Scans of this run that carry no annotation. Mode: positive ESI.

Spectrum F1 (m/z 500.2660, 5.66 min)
[175.1487,3%]
[185.1321,2%]
[211.0994,4%]
[212.1060,30%]
[213.1095,5%]
[226.1223,9%]
[227.1293,100%]
[228.1325,15%]
[274.1435,5%]
[500.2653,19%]

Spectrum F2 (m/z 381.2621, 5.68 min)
[114.0357,7%]
[181.1050,6%]
[188.0697,7%]
[220.1076,8%]
[221.0277,6%]
[222.1305,7%]
[241.0909,6%]
[290.1707,6%]
[296.9872,7%]
[381.2612,100%]

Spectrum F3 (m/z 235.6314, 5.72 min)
[163.0627,5%]
[166.0771,5%]
[169.0868,3%]
[181.0872,7%]
[182.0958,17%]
[183.1024,100%]
[184.1066,15%]
[196.1117,5%]
[197.1184,37%]
[198.1237,6%]

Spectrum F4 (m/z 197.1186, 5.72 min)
[154.0767,18%]
[155.0837,58%]
[156.0865,12%]
[166.0742,9%]
[180.0807,8%]
[181.0876,36%]
[182.0947,66%]
[183.0998,12%]
[195.1016,14%]
[197.1187,100%]

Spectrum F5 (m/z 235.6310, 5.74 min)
[146.0587,6%]
[166.0779,6%]
[169.0867,6%]
[181.0881,6%]
[182.0958,21%]
[183.1029,100%]
[184.1055,20%]
[196.1108,8%]
[197.1178,39%]
[198.1203,8%]

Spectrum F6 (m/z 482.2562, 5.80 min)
[196.1111,15%]
[197.1182,88%]
[198.1217,11%]
[210.1271,10%]
[211.0961,9%]
[211.1340,100%]
[212.1373,22%]
[277.1798,5%]
[467.2294,5%]
[482.2547,55%]

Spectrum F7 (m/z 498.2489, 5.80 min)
[182.0955,3%]
[183.1025,34%]
[184.0871,9%]
[224.1066,7%]
[225.1130,100%]
[226.1165,16%]

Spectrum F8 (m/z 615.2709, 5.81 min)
[167.0874,3%]
[168.0906,23%]
[197.1169,3%]
[208.0604,3%]
[209.1192,3%]
[225.1121,12%]
[325.1328,9%]
[326.1399,100%]
[327.1433,18%]
[335.2200,3%]

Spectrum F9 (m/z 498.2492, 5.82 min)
[182.0957,4%]
[183.1023,37%]
[184.0868,9%]
[224.1066,10%]
[225.1131,100%]
[226.1162,14%]

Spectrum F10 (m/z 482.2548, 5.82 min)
[109.0643,3%]
[196.1119,16%]
[197.1182,94%]
[198.1215,14%]
[210.1272,11%]
[211.1339,100%]
[212.1376,18%]
[276.1755,2%]
[467.2334,4%]
[482.2542,55%]

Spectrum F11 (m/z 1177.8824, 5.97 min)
[339.2684,6%]
[357.2784,100%]
[358.2816,24%]
[359.2848,3%]
[375.2891,17%]
[376.2926,4%]
[767.5801,3%]
[785.5907,14%]
[786.5942,7%]

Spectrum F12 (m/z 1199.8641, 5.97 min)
[413.2661,19%]
[414.2697,5%]
[415.2814,100%]
[416.2847,24%]
[417.2872,3%]
[433.2921,24%]
[434.2957,6%]
[807.5722,18%]
[808.5759,9%]
[809.5779,2%]

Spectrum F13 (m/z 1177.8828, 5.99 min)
[339.2680,6%]
[355.2640,2%]
[357.2788,100%]
[358.2825,27%]
[359.2863,3%]
[373.2742,3%]
[375.2891,13%]
[376.2931,4%]
[785.5911,9%]
[786.5957,5%]

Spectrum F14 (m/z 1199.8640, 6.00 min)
[413.2664,87%]
[414.2699,25%]
[415.2813,100%]
[416.2853,21%]
[419.1840,27%]
[420.1870,5%]
[433.2925,24%]
[434.2939,6%]
[807.5717,15%]
[808.5770,6%]

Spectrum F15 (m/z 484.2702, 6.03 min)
[196.1118,13%]
[197.1185,86%]
[198.1214,21%]
[210.1277,10%]
[211.1341,100%]
[212.1377,24%]
[466.2601,3%]
[469.2465,9%]
[470.2506,3%]
[484.2704,72%]

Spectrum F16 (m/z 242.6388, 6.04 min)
[155.0837,2%]
[163.0610,4%]
[182.0946,5%]
[183.1024,3%]
[196.1118,11%]
[197.1181,100%]
[198.1212,16%]
[211.1341,8%]
[212.1395,4%]

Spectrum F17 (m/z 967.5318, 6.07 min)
[210.1282,7%]
[211.1339,56%]
[212.1372,8%]
[483.2632,13%]
[484.2694,100%]
[485.2730,33%]
[486.2765,6%]

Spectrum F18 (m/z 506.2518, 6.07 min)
[173.0563,8%]
[197.1196,22%]
[210.1286,14%]
[211.1335,100%]
[233.0609,9%]
[235.0578,8%]
[332.3146,8%]
[484.2738,10%]
[485.2777,10%]
[506.2506,96%]

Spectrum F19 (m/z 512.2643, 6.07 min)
[182.0966,6%]
[183.1023,53%]
[184.0880,6%]
[197.1164,8%]
[211.1338,21%]
[212.1382,6%]
[238.1250,12%]
[239.1287,100%]
[240.1317,20%]
[492.2950,5%]

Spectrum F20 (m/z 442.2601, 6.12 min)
[105.0680,3%]
[133.1004,3%]
[161.1339,3%]
[183.1020,26%]
[184.1054,3%]
[189.1631,4%]
[196.1124,12%]
[197.1185,100%]
[198.1211,16%]
[203.1769,4%]

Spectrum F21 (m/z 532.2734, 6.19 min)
[196.1124,4%]
[197.1185,33%]
[198.1223,5%]
[210.1273,11%]
[211.1340,100%]
[212.1376,10%]
[440.2797,11%]
[441.2856,3%]
[532.2761,3%]

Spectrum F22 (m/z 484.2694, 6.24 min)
[104.1052,7%]
[183.1022,8%]
[184.0724,25%]
[196.1132,9%]
[197.1195,100%]
[198.1219,13%]
[210.1276,13%]
[211.1334,81%]
[482.2551,8%]
[484.2691,38%]

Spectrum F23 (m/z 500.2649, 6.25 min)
[146.0578,8%]
[185.1212,4%]
[197.1170,5%]
[198.0896,6%]
[211.1330,7%]
[212.1056,16%]
[213.1128,100%]
[214.1160,17%]
[256.1327,4%]
[288.1588,13%]

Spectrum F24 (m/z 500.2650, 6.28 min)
[146.0610,11%]
[178.0872,4%]
[197.1168,3%]
[198.0895,4%]
[211.1359,3%]
[212.1060,12%]
[213.1131,100%]
[214.1167,10%]
[288.1581,15%]
[289.1643,3%]

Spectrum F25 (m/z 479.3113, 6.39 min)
[104.1070,3%]
[183.1071,2%]
[184.0733,6%]
[195.0224,2%]
[196.1099,5%]
[197.1189,30%]
[198.1268,2%]
[212.1326,2%]
[358.2365,2%]
[479.3127,100%]

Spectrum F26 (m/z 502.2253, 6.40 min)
[182.0953,10%]
[183.1016,28%]
[197.1170,8%]
[211.1342,8%]
[212.1371,4%]
[214.0667,4%]
[228.0842,6%]
[229.0898,100%]
[230.0936,17%]
[231.0880,5%]

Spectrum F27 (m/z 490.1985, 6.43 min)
[147.1186,7%]
[183.1004,10%]
[184.1050,8%]
[197.1164,25%]
[198.1258,8%]
[211.1321,22%]
[216.0556,14%]
[217.0635,100%]
[218.0639,8%]
[219.0595,31%]

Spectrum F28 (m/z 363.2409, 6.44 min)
[100.1124,11%]
[143.0836,5%]
[195.0992,6%]
[196.1135,16%]
[197.1175,100%]
[198.1248,13%]
[203.0938,11%]
[210.1244,12%]
[211.1339,87%]
[212.1389,17%]

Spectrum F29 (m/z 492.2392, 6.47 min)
[196.1140,12%]
[197.1186,84%]
[198.1200,17%]
[210.1278,15%]
[211.1333,100%]
[212.1392,23%]
[445.2245,4%]
[489.3367,8%]
[490.3342,4%]
[492.2377,23%]

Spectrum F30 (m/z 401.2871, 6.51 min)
[105.0692,1%]
[133.9719,1%]
[183.0984,1%]
[190.9945,3%]
[211.1470,1%]
[296.2952,20%]
[297.3005,5%]
[297.3595,1%]
[338.2727,1%]
[401.2874,100%]

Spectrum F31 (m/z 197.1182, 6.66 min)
[154.0755,15%]
[155.0843,62%]
[166.0773,13%]
[167.0817,11%]
[180.0803,7%]
[181.0862,26%]
[182.0948,59%]
[183.0980,11%]
[195.1043,7%]
[197.1178,100%]

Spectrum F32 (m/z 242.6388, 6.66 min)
[146.0607,10%]
[158.0596,4%]
[166.0762,6%]
[181.0877,7%]
[182.0948,20%]
[183.1022,100%]
[184.1055,18%]
[196.1117,9%]
[197.1185,74%]
[198.1219,12%]

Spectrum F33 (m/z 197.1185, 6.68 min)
[77.0382,12%]
[153.0677,18%]
[154.0751,22%]
[155.0839,90%]
[166.0791,15%]
[180.0802,12%]
[181.0857,38%]
[182.0935,77%]
[195.1011,10%]
[197.1176,100%]

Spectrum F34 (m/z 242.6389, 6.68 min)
[155.0824,14%]
[158.0618,9%]
[169.0879,7%]
[177.0751,8%]
[182.0947,22%]
[183.1015,100%]
[184.1060,10%]
[196.1121,11%]
[197.1180,48%]
[198.1179,7%]

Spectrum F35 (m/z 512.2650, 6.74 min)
[183.0805,3%]
[184.0863,28%]
[185.0896,4%]
[197.1186,3%]
[224.1064,8%]
[225.1130,100%]
[226.1160,14%]

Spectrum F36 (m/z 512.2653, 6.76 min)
[183.0790,3%]
[184.0869,24%]
[185.0920,4%]
[197.1192,7%]
[211.1320,5%]
[224.1075,10%]
[225.1131,100%]
[226.1164,13%]

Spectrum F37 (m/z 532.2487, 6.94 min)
[182.1013,4%]
[196.1160,6%]
[197.1180,35%]
[198.1254,4%]
[210.1309,10%]
[211.0976,5%]
[211.1334,100%]
[212.1372,16%]
[497.2742,4%]
[532.2460,26%]

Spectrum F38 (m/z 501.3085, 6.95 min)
[196.1124,9%]
[197.1187,64%]
[198.1218,12%]
[210.1272,11%]
[211.1334,100%]
[212.1385,17%]
[486.2835,2%]
[501.3071,16%]

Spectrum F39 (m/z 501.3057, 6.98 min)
[183.1036,2%]
[196.1113,8%]
[197.1184,100%]
[198.1214,21%]
[199.1232,3%]
[210.1274,6%]
[211.1341,44%]
[212.1375,7%]
[225.1492,4%]
[501.3064,6%]

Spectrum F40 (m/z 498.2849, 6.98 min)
[196.1114,10%]
[197.1180,100%]
[198.1224,12%]
[210.1281,3%]
[211.1338,12%]
[225.1491,8%]

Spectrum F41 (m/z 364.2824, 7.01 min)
[79.0501,8%]
[94.0682,8%]
[110.0611,9%]
[124.0516,9%]
[133.1015,9%]
[146.0719,8%]
[192.0782,8%]
[217.8951,8%]
[321.3129,11%]
[364.2792,100%]

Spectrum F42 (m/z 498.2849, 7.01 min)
[196.1126,10%]
[197.1179,100%]
[198.1210,14%]
[210.1283,2%]
[211.1331,42%]
[212.1372,8%]
[225.1483,5%]
[498.2861,7%]

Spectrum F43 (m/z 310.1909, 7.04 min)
[120.0812,12%]
[196.1106,21%]
[197.1183,100%]
[198.1203,13%]
[210.1245,8%]
[211.1343,52%]
[212.1356,11%]
[237.1008,14%]
[246.1481,23%]
[251.1159,23%]

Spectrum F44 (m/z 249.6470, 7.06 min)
[146.0598,3%]
[177.0771,3%]
[182.0942,5%]
[183.1031,4%]
[196.1120,11%]
[197.1181,100%]
[198.1216,20%]
[211.1339,12%]
[212.1392,4%]

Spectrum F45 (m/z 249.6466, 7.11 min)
[146.0594,4%]
[155.0839,2%]
[177.0788,3%]
[182.0939,5%]
[183.1019,3%]
[196.1115,15%]
[197.1181,100%]
[198.1212,15%]
[211.1335,10%]
[212.1393,5%]

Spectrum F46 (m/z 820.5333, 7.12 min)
[210.1261,6%]
[211.1336,27%]
[212.1395,3%]
[497.2787,4%]
[498.2849,24%]
[499.2881,7%]
[519.2596,14%]
[520.2677,100%]
[521.2712,32%]
[522.2748,6%]

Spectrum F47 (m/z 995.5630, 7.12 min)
[210.1276,14%]
[211.1339,100%]
[212.1370,13%]
[497.2817,11%]
[498.2859,90%]
[499.2883,25%]
[500.2883,5%]

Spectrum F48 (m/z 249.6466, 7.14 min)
[146.0616,9%]
[177.0775,3%]
[178.0847,3%]
[182.0933,3%]
[196.1125,17%]
[197.1183,100%]
[198.1228,17%]
[208.1013,3%]
[211.1340,6%]
[212.1388,4%]

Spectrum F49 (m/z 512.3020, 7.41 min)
[196.1125,3%]
[197.1183,31%]
[198.1214,4%]
[210.1268,8%]
[211.1337,100%]
[212.1368,15%]
[239.1640,4%]
[484.2689,2%]
[497.2737,2%]
[512.3011,30%]

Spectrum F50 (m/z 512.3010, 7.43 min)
[196.1121,4%]
[197.1180,33%]
[198.1212,4%]
[210.1275,9%]
[211.1339,100%]
[212.1371,15%]
[239.1658,5%]
[512.3008,24%]

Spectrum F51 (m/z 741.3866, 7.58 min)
[182.1049,17%]
[183.1149,18%]
[199.1084,14%]
[213.1242,34%]
[453.2266,13%]
[454.2336,100%]
[455.2367,34%]
[467.2435,8%]
[468.2487,60%]
[469.2563,25%]

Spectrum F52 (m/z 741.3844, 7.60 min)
[182.1058,22%]
[199.1075,18%]
[212.1186,12%]
[213.1239,39%]
[453.2286,22%]
[454.2324,100%]
[455.2406,21%]
[467.2420,18%]
[468.2485,55%]
[469.2536,13%]

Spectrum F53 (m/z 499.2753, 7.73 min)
[195.1022,2%]
[196.1117,5%]
[197.1177,41%]
[198.1209,5%]
[210.1278,17%]
[211.1339,100%]
[212.1373,17%]
[482.2543,16%]
[483.2604,3%]

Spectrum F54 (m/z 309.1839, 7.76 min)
[196.1116,29%]
[197.1181,97%]
[198.1222,17%]
[210.1276,15%]
[211.1336,100%]
[212.1360,19%]
[264.1260,8%]
[265.1340,51%]
[266.1343,14%]
[277.0987,7%]

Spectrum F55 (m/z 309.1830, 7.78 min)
[196.1113,29%]
[197.1175,100%]
[198.1217,19%]
[210.1266,16%]
[211.1333,88%]
[212.1367,12%]
[250.1081,4%]
[264.1267,7%]
[265.1333,49%]
[266.1367,10%]

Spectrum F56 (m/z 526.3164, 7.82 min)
[197.1192,23%]
[198.1236,5%]
[199.1385,4%]
[210.1262,18%]
[211.1343,100%]
[212.1335,8%]
[253.1810,6%]
[466.2563,6%]
[484.2716,15%]
[526.3168,17%]

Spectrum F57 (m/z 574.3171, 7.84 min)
[196.1111,2%]
[197.1182,12%]
[210.1280,11%]
[211.1340,100%]
[212.1377,18%]

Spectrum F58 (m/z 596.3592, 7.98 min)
[196.1120,4%]
[197.1170,44%]
[198.1224,7%]
[210.1303,15%]
[211.1338,100%]
[212.1366,12%]
[265.2509,3%]
[337.2071,13%]
[355.2106,4%]
[596.3573,22%]

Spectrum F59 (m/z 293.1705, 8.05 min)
[196.1134,40%]
[197.1171,100%]
[198.1184,13%]
[210.1303,7%]
[211.1338,15%]
[212.1338,5%]
[220.0970,5%]
[263.1184,7%]
[264.1281,18%]
[269.8795,6%]

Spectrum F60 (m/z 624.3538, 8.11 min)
[210.1278,4%]
[211.1338,40%]
[212.1376,7%]
[393.9699,4%]
[455.9867,3%]
[475.9951,3%]
[477.9902,5%]
[540.0061,14%]
[558.0147,5%]
[622.0286,100%]

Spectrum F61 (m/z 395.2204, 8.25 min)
[116.9724,32%]
[148.9630,32%]
[170.9947,38%]
[173.0097,36%]
[174.9908,100%]
[176.9877,40%]
[177.0028,45%]
[189.0048,98%]
[191.0023,30%]
[203.0207,50%]

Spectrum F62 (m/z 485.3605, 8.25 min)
[187.0357,15%]
[197.1178,10%]
[211.1329,4%]
[228.2369,3%]
[319.2658,3%]
[467.3144,4%]
[483.3137,4%]
[483.3529,3%]
[483.3795,3%]
[485.3601,100%]

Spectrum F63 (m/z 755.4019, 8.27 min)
[182.1071,9%]
[183.1134,25%]
[212.1193,10%]
[213.1241,65%]
[214.1287,8%]
[326.1481,3%]
[467.2430,21%]
[468.2498,100%]
[469.2531,33%]
[470.2586,7%]

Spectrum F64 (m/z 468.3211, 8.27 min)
[172.0475,11%]
[173.0572,5%]
[187.0371,3%]
[189.1666,5%]
[213.0884,4%]
[215.1848,4%]
[319.2599,42%]
[320.2691,3%]
[321.2623,4%]
[468.3190,100%]

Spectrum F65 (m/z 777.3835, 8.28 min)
[196.1070,2%]
[211.1329,4%]
[334.1453,2%]
[349.1788,2%]
[358.2117,2%]
[365.2395,3%]
[414.8151,2%]
[470.2479,3%]
[479.1051,2%]
[777.3832,100%]

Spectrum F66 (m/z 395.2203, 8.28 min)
[131.0012,27%]
[170.9933,26%]
[173.0119,28%]
[174.9892,88%]
[176.9853,44%]
[181.0539,33%]
[189.0066,100%]
[190.9999,26%]
[199.0259,23%]
[203.0201,28%]

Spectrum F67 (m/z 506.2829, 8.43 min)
[196.1118,7%]
[197.1181,35%]
[198.1214,5%]
[210.1270,17%]
[211.1340,100%]
[212.1376,11%]
[213.1395,2%]
[496.2696,16%]
[497.2701,4%]

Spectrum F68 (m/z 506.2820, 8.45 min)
[137.0610,8%]
[195.1024,4%]
[196.1099,6%]
[197.1185,34%]
[210.1282,19%]
[211.1340,100%]
[212.1365,15%]
[496.2711,10%]
[497.2784,7%]
[499.6894,3%]

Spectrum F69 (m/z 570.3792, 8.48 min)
[196.1125,12%]
[197.1186,55%]
[198.1221,6%]
[210.1286,10%]
[211.1343,100%]
[212.1375,13%]
[263.1872,2%]
[570.3806,32%]

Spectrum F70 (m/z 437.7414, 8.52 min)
[207.1013,3%]
[210.1294,8%]
[211.1339,100%]
[212.1379,16%]
[234.0912,5%]
[235.0977,46%]
[236.1002,9%]
[237.1115,4%]
[345.1688,2%]
[380.1499,3%]

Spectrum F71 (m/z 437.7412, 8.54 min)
[207.1030,2%]
[210.1267,11%]
[211.1338,100%]
[212.1378,12%]
[234.0907,5%]
[235.0978,48%]
[236.1004,9%]
[237.1122,3%]
[380.1504,3%]

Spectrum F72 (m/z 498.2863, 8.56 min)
[192.1016,24%]
[195.1034,4%]
[197.1179,6%]
[210.1269,8%]
[211.1338,100%]
[212.1348,9%]
[328.1835,4%]
[335.2116,18%]
[438.2669,19%]
[439.2613,5%]

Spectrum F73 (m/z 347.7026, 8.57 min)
[83.0830,6%]
[84.0441,6%]
[196.1109,21%]
[197.1170,100%]
[198.1183,9%]
[210.1344,6%]
[211.1332,41%]
[212.1420,11%]
[312.1556,5%]
[313.1735,9%]

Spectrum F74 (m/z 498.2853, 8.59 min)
[184.8866,5%]
[192.1024,7%]
[197.1223,15%]
[210.1302,18%]
[211.1343,100%]
[212.1368,40%]
[335.2117,38%]
[336.2093,7%]
[438.2609,7%]
[498.2832,14%]

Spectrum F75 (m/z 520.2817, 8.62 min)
[210.1268,11%]
[211.1338,100%]
[212.1381,13%]

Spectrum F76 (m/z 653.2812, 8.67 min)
[273.0323,12%]
[329.0970,58%]
[353.0028,27%]
[409.0667,42%]
[485.0934,17%]
[541.1561,74%]
[542.1595,12%]
[597.2208,100%]
[598.2237,26%]
[653.2805,61%]

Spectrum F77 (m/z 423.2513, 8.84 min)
[116.9837,26%]
[173.0086,41%]
[174.9893,100%]
[177.0062,35%]
[185.0092,43%]
[187.0277,30%]
[189.0055,92%]
[203.0220,54%]
[209.0847,25%]
[395.2301,35%]

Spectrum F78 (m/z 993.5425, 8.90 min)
[162.9032,4%]
[173.0853,4%]
[210.1261,15%]
[211.1343,100%]
[212.1385,17%]
[213.1380,5%]
[399.2169,4%]
[705.3891,11%]
[706.3948,24%]
[707.4067,13%]

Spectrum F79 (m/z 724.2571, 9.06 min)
[101.0702,5%]
[359.0520,2%]
[627.1733,4%]
[667.1954,7%]
[669.2023,3%]
[683.2308,100%]
[684.2371,41%]
[685.2319,57%]
[686.2311,11%]

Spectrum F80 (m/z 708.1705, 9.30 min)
[161.1358,7%]
[223.0630,10%]
[224.0607,7%]
[227.0373,9%]
[301.0580,11%]
[356.0641,6%]
[357.0647,12%]
[358.0771,6%]
[359.0268,9%]
[708.1673,100%]

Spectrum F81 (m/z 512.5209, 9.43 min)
[79.0540,3%]
[142.9377,4%]
[167.1475,4%]
[223.1354,3%]
[233.0410,4%]
[269.0730,4%]
[352.7147,3%]
[369.8283,3%]
[419.2767,4%]
[512.5178,100%]

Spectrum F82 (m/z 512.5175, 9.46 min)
[146.0188,4%]
[153.9740,4%]
[159.0897,5%]
[161.0106,4%]
[169.9729,5%]
[211.1500,4%]
[217.1456,4%]
[223.0951,4%]
[300.2171,4%]
[512.5184,100%]

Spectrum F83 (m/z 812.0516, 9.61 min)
[341.1932,36%]
[417.2400,100%]
[475.2921,67%]
[533.3282,36%]
[591.3791,40%]
[592.3762,43%]
[647.3957,45%]
[649.4208,81%]
[707.4584,91%]
[791.5346,41%]

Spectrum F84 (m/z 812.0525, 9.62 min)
[211.1344,56%]
[233.1722,25%]
[417.2412,63%]
[475.2862,100%]
[476.2968,31%]
[591.3796,42%]
[649.4061,26%]
[707.4583,30%]
[763.4719,23%]
[765.4995,23%]

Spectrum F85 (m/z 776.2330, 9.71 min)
[167.0568,22%]
[223.0635,38%]
[285.0114,29%]
[299.0597,100%]
[355.0686,86%]
[356.0704,49%]
[359.0288,48%]
[371.1024,42%]
[373.0872,21%]
[429.0847,20%]

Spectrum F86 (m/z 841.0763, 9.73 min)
[87.0462,30%]
[175.1315,63%]
[417.2469,86%]
[475.2901,87%]
[533.3278,100%]
[591.3727,58%]
[649.4113,50%]
[707.4554,76%]
[765.5052,42%]
[823.5536,36%]

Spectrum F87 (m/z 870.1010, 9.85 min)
[87.0448,32%]
[233.1751,31%]
[417.2427,100%]
[475.2846,56%]
[533.3429,32%]
[591.3695,61%]
[592.3707,31%]
[649.4101,58%]
[707.4540,64%]
[765.4867,39%]

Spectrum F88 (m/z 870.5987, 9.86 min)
[203.1239,65%]
[417.2417,48%]
[475.2867,76%]
[533.3433,56%]
[591.3701,78%]
[649.4092,100%]
[707.4581,78%]
[765.4893,41%]
[823.5381,75%]
[824.5345,40%]

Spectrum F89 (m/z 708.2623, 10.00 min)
[333.0674,8%]
[651.2031,9%]
[652.2111,6%]
[653.2007,8%]
[667.2363,100%]
[668.2410,41%]
[669.2317,65%]
[670.2416,18%]
[671.2302,7%]
[685.2512,9%]

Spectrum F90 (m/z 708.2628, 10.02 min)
[651.2065,9%]
[653.1981,5%]
[667.2391,100%]
[668.2404,39%]
[669.2360,42%]
[670.2315,11%]
[685.2446,9%]
[686.2449,5%]
[687.2505,5%]
[708.2654,5%]

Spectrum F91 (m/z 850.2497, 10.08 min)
[223.0631,20%]
[285.0099,22%]
[299.0614,42%]
[355.0709,100%]
[356.0716,44%]
[357.0655,17%]
[359.0287,39%]
[371.1011,40%]
[373.0831,22%]
[430.0920,20%]

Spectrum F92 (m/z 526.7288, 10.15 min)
[190.9035,100%]
[206.9047,26%]
[264.2668,43%]
[265.2709,54%]
[269.0929,26%]
[282.2796,40%]
[359.0107,24%]
[432.1779,24%]
[511.3896,28%]
[524.6012,27%]

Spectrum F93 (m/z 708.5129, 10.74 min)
[439.2080,17%]
[495.2653,89%]
[496.2675,34%]
[551.3300,100%]
[552.3318,28%]
[607.3922,84%]
[608.3970,34%]
[663.4538,65%]
[664.4601,25%]
[706.8168,15%]

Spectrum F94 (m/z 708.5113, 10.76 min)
[439.2030,14%]
[495.2656,87%]
[496.2692,29%]
[551.3276,100%]
[552.3304,35%]
[607.3893,77%]
[608.3942,30%]
[663.4518,49%]
[664.4579,22%]
[706.4822,9%]

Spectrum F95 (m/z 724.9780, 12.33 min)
[582.0165,9%]
[602.0240,8%]
[681.9551,15%]
[683.9498,19%]
[685.9543,7%]
[701.9620,100%]
[702.9683,14%]
[703.9572,42%]
[711.9550,16%]
[713.9532,6%]

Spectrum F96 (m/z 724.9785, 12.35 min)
[582.0186,15%]
[602.0195,7%]
[681.9604,10%]
[683.9505,20%]
[685.9453,7%]
[701.9595,100%]
[702.9680,10%]
[703.9590,45%]
[711.9553,14%]
[713.9592,5%]

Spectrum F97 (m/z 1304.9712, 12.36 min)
[683.9471,17%]
[684.9559,3%]
[685.9483,6%]
[701.9611,100%]
[702.9662,18%]
[703.9585,35%]
[704.9798,3%]
[711.9589,11%]
[713.9536,4%]
[1304.9672,27%]

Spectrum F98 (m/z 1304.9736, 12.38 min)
[683.9526,13%]
[685.9495,7%]
[701.9608,100%]
[702.9670,15%]
[703.9590,30%]
[704.9647,4%]
[711.9620,6%]
[712.9648,3%]
[713.9584,3%]
[1304.9666,14%]

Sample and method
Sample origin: Mus musculus
Mass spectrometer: impact
Study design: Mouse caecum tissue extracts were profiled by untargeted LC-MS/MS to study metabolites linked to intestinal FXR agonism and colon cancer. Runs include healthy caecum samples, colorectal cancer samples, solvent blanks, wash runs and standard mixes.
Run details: health: healthy; material: caecum tissue; method: C18 RP-UHPLC, Bruker Maxis Impact, positive ESI; extract: methanol-water (1:1)
Data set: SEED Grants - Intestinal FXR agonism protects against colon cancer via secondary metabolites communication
